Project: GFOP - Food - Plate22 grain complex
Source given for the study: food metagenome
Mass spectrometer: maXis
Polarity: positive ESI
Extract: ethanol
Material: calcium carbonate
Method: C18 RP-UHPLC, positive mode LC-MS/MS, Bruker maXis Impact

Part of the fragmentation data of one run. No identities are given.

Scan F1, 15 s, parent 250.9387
strong (>30%): 144.048 189.115 219.124 249.135
medium (5-30%): 98.976 108.056 131.002 143.020 147.014 148.088 149.012 174.100 186.103 203.130

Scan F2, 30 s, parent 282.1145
strong (>30%): 110.072 123.079 124.086
medium (5-30%): 122.071 137.083 144.048 221.138 253.110
weak (<5%): 82.051 111.072 125.090 139.099 204.112 223.101

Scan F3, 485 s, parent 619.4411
strong (>30%): 477.990 540.005 558.015 619.439
medium (5-30%): 331.954 351.958 393.971 413.977 415.970 455.987 475.992 478.989 541.012
weak (<5%): 353.953

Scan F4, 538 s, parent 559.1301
strong (>30%): 559.131
medium (5-30%): 223.065 225.063 287.005 301.063 356.067 357.072
weak (<5%): 224.062 227.043 285.010 299.062 355.068

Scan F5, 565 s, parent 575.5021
strong (>30%): 575.504
medium (5-30%): 91.057 95.085 123.116 135.117 147.123 239.235 263.236
weak (<5%): 109.102 245.229

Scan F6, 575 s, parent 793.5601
strong (>30%): 184.073
medium (5-30%): 146.982 185.077 599.510 621.487 622.487 745.474 746.477 782.567
weak (<5%): 457.235 783.577

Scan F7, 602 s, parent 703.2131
strong (>30%): 223.064 285.009 299.061 355.070 356.070 359.028 371.101
medium (5-30%): 149.045 225.043 281.053 300.062 301.060 357.070 429.089

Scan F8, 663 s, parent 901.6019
strong (>30%): 901.600
medium (5-30%): 305.980 533.334 649.417 899.620
weak (<5%): 87.044 591.366 707.458 765.499

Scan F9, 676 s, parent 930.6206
strong (>30%): 930.616
weak (<5%): 533.323 649.413 708.461 881.576

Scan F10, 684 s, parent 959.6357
strong (>30%): 959.641
medium (5-30%): 895.683 896.684 897.676
weak (<5%): 307.263 533.326 534.336 649.412 707.459 898.697 957.167 957.654

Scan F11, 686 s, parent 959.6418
strong (>30%): 959.640
medium (5-30%): 591.375 895.674 896.688 897.691
weak (<5%): 417.241 475.281 533.336 617.452 707.460 956.654 957.650

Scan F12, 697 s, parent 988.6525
strong (>30%): 988.663
medium (5-30%): 475.288 533.324 765.501 986.682
weak (<5%): 87.043 200.126 591.373 649.415 766.504

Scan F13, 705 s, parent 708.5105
strong (>30%): 495.266 551.329 552.337 607.391 608.398 663.453 664.461
medium (5-30%): 496.270 497.269 553.342 609.398 665.459 705.470
weak (<5%): 705.802

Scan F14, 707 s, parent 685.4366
strong (>30%): 685.437

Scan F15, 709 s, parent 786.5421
strong (>30%): 124.087
medium (5-30%): 122.097 125.084 184.073 187.036 495.270 607.384 608.395 663.453
weak (<5%): 123.092 128.101 461.201 551.330 552.339

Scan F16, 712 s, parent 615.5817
strong (>30%): 615.579
weak (<5%): 613.558

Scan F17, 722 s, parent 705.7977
strong (>30%): 705.802
medium (5-30%): 394.246 452.294 495.265 539.352 551.338 607.394 663.452 690.466
weak (<5%): 481.310 552.333 591.371 703.429 703.614

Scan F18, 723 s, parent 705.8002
strong (>30%): 705.799
medium (5-30%): 475.283 495.260 551.326 607.389 663.461 690.129 690.471 690.795
weak (<5%): 417.252 423.263 481.307 608.379 649.408

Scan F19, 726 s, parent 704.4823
strong (>30%): 481.307 495.267 510.338 539.350 551.320 591.372 607.398 608.400 663.461 690.138 690.798 701.442 701.567 702.447

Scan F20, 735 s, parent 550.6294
strong (>30%): 550.630

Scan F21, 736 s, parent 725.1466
strong (>30%): 685.438 686.440 725.148
medium (5-30%): 120.966 481.305 601.518 602.517 623.507 624.505 625.502 649.404 687.446 709.486 710.148

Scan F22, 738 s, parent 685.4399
strong (>30%): 685.434
weak (<5%): 683.427

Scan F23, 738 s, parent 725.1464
strong (>30%): 685.436 725.147
medium (5-30%): 533.328 601.516 602.511 686.436 709.472 722.484
weak (<5%): 475.288 481.302 623.493 624.509 687.436 710.143

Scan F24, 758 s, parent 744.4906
strong (>30%): 744.496
medium (5-30%): 461.208 462.213 463.221 568.362 673.573 729.498 741.445 742.436 742.527

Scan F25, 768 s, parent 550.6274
strong (>30%): 550.628
medium (5-30%): 298.349

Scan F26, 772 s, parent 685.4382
strong (>30%): 685.438
medium (5-30%): 683.441

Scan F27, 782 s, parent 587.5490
strong (>30%): 587.549
weak (<5%): 587.416 587.654
